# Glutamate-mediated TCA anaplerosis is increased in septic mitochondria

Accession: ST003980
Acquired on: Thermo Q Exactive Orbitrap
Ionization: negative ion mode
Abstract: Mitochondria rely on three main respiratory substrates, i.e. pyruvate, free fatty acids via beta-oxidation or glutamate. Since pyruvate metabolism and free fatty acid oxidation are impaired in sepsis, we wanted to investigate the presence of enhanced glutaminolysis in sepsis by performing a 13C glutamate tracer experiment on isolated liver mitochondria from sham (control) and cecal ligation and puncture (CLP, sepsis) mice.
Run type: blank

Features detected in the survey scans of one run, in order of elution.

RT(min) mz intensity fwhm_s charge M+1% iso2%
13.08 115.004 2.5e5 22 - - -
13.10 213.075 1.3e5 4 - - -
13.13 290.198 1.3e5 37 - - -
13.15 357.277 1.7e5 184 - - -
13.16 158.119 9.0e5 350 - - -
13.17 197.080 1.4e5 34 - - -
13.17 213.075 1.4e5 5 - - -
13.21 169.049 2.1e6 56 - - -
13.21 333.055 1.1e5 52 - - -
13.22 251.052 2.9e5 54 - - -
13.22 229.201 1.2e5 45 - - -
13.24 118.041 1.5e5 630 - - -
13.26 88.049 2.2e6 31 - - -
13.26 170.052 1.6e5 46 - - -
13.33 96.960 1.3e6 44 - - -
13.36 88.049 2.0e6 4 - - -
13.42 213.075 1.4e5 15 - - -
13.44 141.014 1.7e5 14 - - -
13.51 119.035 2.9e5 4 - - -
13.53 213.075 1.3e5 7 - - -
13.56 127.040 2.6e5 90 - - -
13.57 112.986 1.4e6 11 1 3 -
13.62 227.091 2.5e5 20 1 12 -
13.65 154.088 8.2e5 49 1 9 -
13.65 119.035 3.4e5 14 - - -
13.65 108.996 2.5e5 235 - - -
13.65 146.091 1.3e5 19 - - -
13.67 246.982 4.4e5 198 - - -
13.68 221.005 1.2e5 5 - - -
13.71 290.198 1.3e5 47 - - -
13.72 117.020 2.7e6 18 1 4 -
13.76 141.014 2.0e5 18 - - -
13.76 297.256 2.0e5 136 - - -
13.78 213.075 1.2e5 20 - - -
13.79 143.072 3.2e5 255 - - -
13.81 119.035 3.1e5 9 - - -
13.85 164.889 2.4e5 30 - - -
13.86 119.025 1.7e5 229 - - -
13.89 96.960 2.7e6 33 - - -
13.90 161.890 1.7e5 27 - - -
13.91 158.891 1.5e5 23 - - -
13.93 213.075 1.3e5 8 - - -
13.95 112.986 1.4e6 17 - - -
13.95 119.035 3.3e5 18 - - -
13.96 162.889 1.7e5 25 - - -
13.97 228.197 1.3e6 48 - - -
13.97 162.894 1.5e5 28 - - -
13.98 181.010 6.7e5 321 - - -
13.98 227.091 3.0e5 27 - - -
14.06 213.075 1.1e5 3 - - -
14.07 139.007 3.6e5 11 - - -
14.07 204.971 1.6e5 131 - - -
14.10 145.087 1.9e6 29 1 7 -
14.10 213.075 1.2e5 11 - - -
14.12 229.201 1.9e5 42 - - -
14.24 131.035 6.5e5 33 1 5 -
14.24 161.046 1.4e5 116 - - -
14.27 133.014 1.3e6 15 - - -
14.27 141.020 1.5e5 12 - - -
14.28 119.035 3.4e5 5 - - -
14.28 115.004 1.1e5 20 - - -
14.33 129.020 4.7e5 20 - - -
14.33 147.030 3.8e5 21 - - -
14.33 119.035 2.8e5 2 - - -
14.40 161.082 3.9e5 23 1 8 -
14.41 139.007 4.5e5 15 - - -
14.41 119.035 3.2e5 9 - - -
14.52 199.008 1.4e5 11 - - -
14.55 119.035 2.8e5 6 - - -
14.66 167.033 5.8e5 14 - - -
14.66 166.996 3.6e5 5 - - -
14.67 145.051 9.5e5 18 1 6 -
14.67 249.036 1.6e5 10 - - -
14.68 101.061 1.3e5 32 - - -
14.76 94.030 1.3e6 242 - - -
14.76 141.020 1.3e5 10 - - -
14.77 166.996 3.6e5 3 - - -
14.77 119.035 3.4e5 3 - - -
14.80 187.062 1.3e5 47 - - -
14.82 119.035 2.8e5 14 - - -
14.83 145.015 1.7e6 18 - - -
14.83 249.000 1.7e5 18 - - -
14.84 101.025 1.5e6 233 - - -
14.84 166.997 5.4e5 7 - - -
14.86 342.877 1.4e5 89 - - -
14.88 186.114 4.7e5 37 - - -
14.88 213.075 1.8e5 33 - - -
14.88 143.035 1.7e5 14 - - -
14.89 149.025 1.7e5 59 - - -
14.97 213.075 1.7e5 10 - - -
15.00 402.806 1.2e5 44 - - -
15.06 134.895 1.7e5 25 - - -
15.11 332.191 2.3e5 47 - - -
15.12 79.958 1.4e5 28 - - -
15.13 282.949 4.2e5 107 - - -
15.13 478.792 1.6e5 32 - - -
15.15 216.910 1.4e6 30 - - -
15.15 200.946 1.4e6 49 1 2 5
15.15 88.988 6.9e5 19 - - -
15.15 118.942 5.7e5 32 - - -
15.15 119.035 2.9e5 23 - - -
15.15 456.809 2.5e5 24 - - -
15.15 97.960 2.0e5 27 - - -
15.16 218.906 1.3e5 17 - - -
15.17 178.964 5.8e5 36 - - -
15.17 260.874 5.0e5 79 - - -
15.17 194.928 4.5e5 9 - - -
15.17 358.842 3.2e5 38 - - -
15.18 336.860 4.6e5 30 - - -
15.18 380.824 1.9e5 42 - - -
15.18 96.962 1.5e5 15 - - -
15.19 238.892 4.0e5 42 - - -
15.24 131.072 1.3e6 20 - - -
15.24 205.036 2.2e5 20 - - -
15.29 213.075 2.2e5 16 - - -
15.30 170.991 2.0e5 32 - - -
15.34 113.022 1.1e6 263 - - -
15.37 213.075 2.0e5 3 - - -
15.38 99.007 4.4e5 251 - - -
15.43 173.130 1.6e5 284 - - -
15.45 119.035 2.9e5 9 - - -
15.46 141.020 1.5e5 20 - - -
15.49 199.098 1.1e5 42 - - -
15.50 159.067 3.5e5 20 - - -
15.50 181.049 1.6e5 15 - - -
15.54 280.160 1.2e6 39 1 14 -
15.54 168.103 1.4e5 43 - - -
15.56 213.075 1.2e5 10 - - -
15.58 119.035 2.7e5 4 - - -
15.59 191.057 1.3e5 114 - - -
15.62 145.087 3.0e6 14 - - -
15.67 224.130 2.5e5 30 - - -
15.68 119.035 2.6e5 4 - - -
15.68 164.889 2.5e5 26 - - -
15.69 182.989 1.6e5 81 - - -
15.77 129.092 1.3e6 14 1 8 -
15.79 173.082 1.3e6 40 - - -
15.79 177.041 4.2e5 24 - - -
15.82 119.035 2.8e5 3 - - -
15.82 255.086 2.7e5 21 1 15 -
15.84 170.911 1.3e5 24 - - -
15.85 158.891 1.6e5 26 - - -
15.86 164.896 1.8e5 25 - - -
15.86 158.893 1.8e5 25 - - -
15.86 161.894 1.8e5 27 - - -
15.86 161.890 1.6e5 26 - - -
15.87 160.893 3.3e5 26 - - -
15.87 156.895 2.8e5 26 - - -
15.87 119.035 2.8e5 6 - - -
15.87 162.889 1.8e5 24 - - -
15.87 204.905 1.3e5 24 - - -
15.87 174.909 1.3e5 27 - - -
15.87 166.892 1.1e5 23 - - -
15.89 176.909 2.2e5 24 - - -
15.90 162.894 4.9e5 25 - - -
15.90 159.894 3.4e5 25 - - -
15.90 173.910 1.3e5 25 - - -
15.98 213.075 1.6e5 20 - - -
15.99 161.082 3.8e5 22 1 10 -
16.03 119.035 2.4e5 5 - - -
16.05 213.075 1.4e5 9 - - -
16.09 257.101 1.3e5 22 - - -
16.10 119.035 2.3e5 4 - - -
16.11 198.057 3.4e5 33 - - -
16.15 119.035 2.9e5 4 - - -
16.15 143.035 1.3e5 13 - - -
16.22 213.075 1.5e5 5 - - -
16.25 143.035 2.0e5 11 - - -
16.27 228.094 3.0e5 18 - - -
16.27 249.073 1.3e5 16 - - -
16.32 73.030 9.0e5 48 - - -
16.32 313.164 1.4e5 12 - - -
16.33 146.091 1.4e6 21 - - -
16.33 309.094 4.3e5 17 1 13 -
16.33 271.117 1.4e5 18 - - -
16.34 213.075 1.5e5 7 - - -
16.39 119.035 2.3e5 2 - - -
16.39 173.010 1.3e5 18 - - -
16.41 143.035 2.1e5 5 - - -
16.42 213.075 1.5e5 5 - - -
16.45 191.020 1.5e6 15 1 7 -
16.45 145.090 1.1e5 11 - - -
16.46 138.020 3.8e5 21 - - -
16.46 182.119 1.1e5 42 - - -
16.47 111.009 2.6e5 25 - - -
16.50 143.035 2.8e5 7 - - -
16.51 119.035 2.9e5 12 - - -
16.55 141.020 1.2e5 7 - - -
16.60 157.087 6.0e5 206 - - -
16.62 368.243 3.8e5 24 1 18 -
16.66 119.035 2.5e5 4 - - -
16.79 155.072 5.1e5 41 1 9 -
16.79 119.035 2.5e5 30 - - -
16.88 156.013 7.0e5 396 - - -
16.88 101.061 1.2e5 43 - - -
16.89 191.020 5.5e5 11 - - -
16.94 203.033 1.2e5 10 - - -
17.01 121.030 2.5e6 16 1 8 -
17.02 203.033 1.9e5 5 - - -
17.05 111.082 1.1e6 31 1 8 -
17.06 237.075 2.1e5 30 - - -
17.10 172.098 9.4e5 47 - - -
17.10 170.119 2.1e5 90 - - -
17.11 127.077 3.2e5 41 - - -
17.18 110.976 1.3e6 257 - - -
17.18 171.067 1.4e5 59 - - -
17.18 198.114 1.2e5 87 - - -
17.28 286.975 1.1e5 112 - - -
17.30 119.035 2.2e5 6 - - -
17.43 119.035 2.4e5 12 - - -
17.49 159.100 1.4e5 6 - - -
17.58 195.064 1.3e5 12 - - -
17.63 159.100 2.8e5 6 - - -
17.66 89.025 1.0e6 11 - - -
17.71 288.182 3.1e5 95 - - -
17.75 134.047 9.1e5 3 - - -
17.76 324.113 1.7e5 16 - - -
17.76 301.115 1.3e5 16 - - -
17.77 127.015 1.2e6 2 - - -
17.78 119.035 2.2e5 6 - - -
17.78 213.111 2.1e5 15 - - -
17.78 217.062 1.4e5 13 - - -
17.79 323.110 1.1e6 38 - - -
17.79 342.199 6.1e5 11 1 8 -
17.79 285.133 3.5e5 14 1 20 -
17.79 263.088 2.3e5 40 1 13 -
17.80 319.213 7.1e5 12 1 22 -
17.80 405.113 1.9e5 44 - - -
17.80 257.101 1.4e5 13 - - -
17.80 317.093 1.2e5 12 - - -
17.81 363.177 1.2e5 9 - - -
17.82 423.199 6.5e5 11 1 18 -
17.82 523.288 1.9e5 8 1 26 -
17.83 243.110 1.2e5 15 - - -
17.84 113.097 1.9e5 15 - - -
17.88 103.040 2.9e6 3 - - -
17.88 119.035 2.4e5 11 - - -
17.90 94.030 9.5e5 5 - - -
17.99 94.030 9.7e5 4 - - -
17.99 159.106 5.2e5 6 - - -
17.99 159.100 5.2e5 6 - - -
18.07 286.240 2.5e6 44 - - -
18.07 159.099 9.3e5 4 1 7 -
18.07 134.047 9.2e5 18 - - -
18.08 119.035 2.4e5 4 - - -
18.09 94.030 9.2e5 8 - - -
18.09 445.181 1.6e5 16 - - -
18.09 505.202 1.5e5 16 - - -
18.10 320.217 1.8e5 14 - - -
18.10 160.109 1.6e5 3 - - -
18.12 523.288 1.7e5 12 1 29 -
18.12 363.177 1.2e5 18 - - -
18.13 287.243 4.2e5 45 1 9 -
18.14 423.199 5.4e5 16 1 23 -
18.16 319.213 7.8e5 14 - - -
18.17 345.091 1.9e5 46 - - -
18.19 134.047 1.0e6 4 - - -
18.19 94.030 9.4e5 3 - - -
18.19 230.140 1.4e5 16 - - -
18.20 145.087 2.8e6 14 - - -
18.20 119.035 2.2e5 8 - - -
18.25 134.047 8.0e5 2 - - -
18.25 119.035 2.3e5 6 - - -
18.29 159.110 1.2e5 11 - - -
18.31 327.180 1.6e5 18 - - -
18.46 142.124 6.1e5 59 1 9 -
18.46 119.035 2.6e5 21 - - -
18.55 227.091 7.2e5 19 - - -
18.60 146.091 9.2e5 31 1 8 -
18.63 227.091 9.1e5 17 1 11 -
18.66 309.094 1.4e5 21 - - -
18.67 159.106 1.5e5 6 - - -
18.71 119.035 2.5e5 3 - - -
18.77 165.020 1.3e6 15 1 8 -
18.77 119.035 2.5e5 11 - - -
18.77 159.106 1.3e5 13 - - -
18.82 226.070 1.3e5 18 - - -
18.91 177.056 1.2e5 26 - - -
18.94 119.035 2.3e5 3 - - -
18.94 274.167 1.5e5 23 - - -
18.98 204.971 1.3e5 65 - - -
18.99 119.035 2.7e5 21 - - -
19.03 174.114 5.3e5 70 - - -
19.11 159.106 1.2e5 7 - - -
19.15 94.030 1.1e6 64 - - -
19.16 150.002 6.4e5 41 - - -
19.20 230.140 1.3e5 29 - - -
19.22 171.086 1.1e5 26 - - -
19.23 113.022 6.9e5 53 - - -
19.26 210.151 2.8e5 13 - - -
19.26 108.996 1.1e5 60 - - -
19.28 176.101 2.2e5 21 - - -
19.28 260.151 2.1e5 7 1 18 -
19.31 175.098 2.8e6 21 - - -
19.31 131.072 3.3e5 35 - - -
19.31 114.093 1.6e5 116 - - -
19.33 189.077 1.4e5 21 - - -
19.33 286.975 1.2e5 66 - - -
19.34 246.982 3.1e5 44 - - -
19.35 345.277 3.5e5 11 1 19 -
19.35 99.007 2.4e5 46 - - -
19.35 343.297 1.9e5 10 1 25 -
19.35 301.250 1.8e5 8 - - -
19.36 241.193 4.5e5 7 1 13 -
19.36 285.256 2.9e5 9 - - -
19.36 283.240 2.3e5 9 - - -
19.36 401.340 1.2e5 10 - - -
19.37 136.041 5.3e5 353 - - -
19.37 181.010 4.3e5 41 - - -
19.37 227.177 3.9e5 9 1 13 -
19.37 368.154 1.7e5 9 - - -
19.37 328.985 1.2e5 10 - - -
19.38 415.319 4.3e5 8 - - -
19.38 357.313 3.0e5 12 1 24 -
19.38 297.256 2.3e5 11 - - -
19.38 303.006 1.8e5 8 - - -
19.38 357.277 1.4e5 10 - - -
19.38 142.088 1.1e5 48 - - -
19.39 257.101 1.5e5 39 - - -
19.40 427.020 2.8e5 13 - - -
19.40 385.009 1.4e5 10 - - -
19.41 169.049 5.5e5 131 - - -
19.41 373.012 1.8e5 32 - - -
19.41 349.050 1.6e5 61 - - -
19.41 345.092 1.5e5 55 - - -
19.42 305.024 2.5e6 55 1 9 2
19.42 387.027 1.2e6 35 1 11 -
19.42 345.016 8.2e5 13 1 11 -
19.42 263.013 7.1e5 17 1 7 -
19.42 469.031 2.8e5 32 - - -
19.42 367.030 2.4e5 15 - - -
19.42 529.039 1.8e5 11 1 28 -
19.42 351.017 1.7e5 12 - - -
19.42 331.001 1.2e5 12 - - -
19.43 447.036 6.4e5 12 1 21 16
19.43 156.991 2.9e5 44 - - -
19.43 209.005 2.7e5 51 - - -
19.43 366.034 2.0e5 12 1 34 -
19.43 213.075 1.4e5 43 - - -
19.44 127.015 2.0e6 234 - - -
19.44 159.067 3.2e5 25 - - -
19.44 157.036 1.3e5 16 - - -
19.45 383.118 3.2e5 18 - - -
19.45 284.030 2.9e5 15 1 30 18
19.45 407.021 1.4e5 18 - - -
19.46 365.033 1.6e6 15 - - -
19.46 327.056 2.3e5 17 - - -
19.46 241.070 2.2e5 15 - - -
19.46 159.015 1.5e5 17 - - -
19.46 159.100 1.2e5 22 - - -
19.46 523.023 1.2e5 12 - - -
19.47 301.115 2.5e5 20 - - -
19.47 291.008 2.5e5 52 - - -
19.47 441.019 1.7e5 14 - - -
19.47 545.017 1.5e5 15 - - -
19.47 173.031 1.2e5 15 - - -
19.47 195.151 1.2e5 22 - - -
19.48 202.027 1.4e6 18 - - -
19.48 284.991 2.1e5 22 - - -
19.49 127.002 1.8e6 127 - - -
19.49 187.010 5.9e5 16 - - -
19.49 359.016 2.9e5 12 - - -
19.49 236.993 2.3e5 17 - - -
19.49 219.008 1.7e5 25 - - -
19.50 155.072 5.3e5 42 - - -
19.50 311.061 2.4e5 16 - - -
19.50 269.014 2.2e5 15 - - -
19.50 421.003 2.1e5 18 - - -
19.50 256.996 2.1e5 20 - - -
19.50 382.014 1.8e5 22 - - -
19.51 229.057 3.8e5 18 - - -
19.51 399.096 3.0e5 25 - - -
19.51 185.031 2.6e5 19 - - -
19.51 245.052 1.5e5 18 - - -
19.52 111.082 1.2e6 23 1 9 -
19.52 325.018 2.1e5 21 - - -
19.52 319.078 1.5e5 18 - - -
19.53 338.999 3.2e5 21 - - -
19.53 241.094 1.6e5 17 - - -
19.53 374.993 1.5e5 15 - - -
19.54 463.014 4.9e5 20 - - -
19.54 174.993 4.1e5 24 - - -
19.54 409.042 1.2e5 22 - - -
19.55 299.007 2.9e6 24 1 9 -
19.55 381.010 1.7e6 20 - - -
19.55 189.009 1.3e6 25 - - -
19.55 218.007 9.5e5 23 - - -
19.55 202.988 9.0e5 20 - - -
19.55 237.075 6.5e5 18 1 12 -
19.55 261.030 4.0e5 25 - - -
19.55 245.035 3.9e5 24 - - -
19.55 189.980 3.5e5 23 - - -
19.55 220.997 3.2e5 23 - - -
19.55 343.033 2.0e5 23 - - -
19.55 327.038 2.0e5 18 - - -
19.55 366.995 1.9e5 20 - - -
19.55 481.100 1.6e5 23 - - -
19.55 425.036 1.2e5 22 - - -
19.58 231.979 1.3e5 21 - - -
19.58 263.995 1.1e5 24 - - -
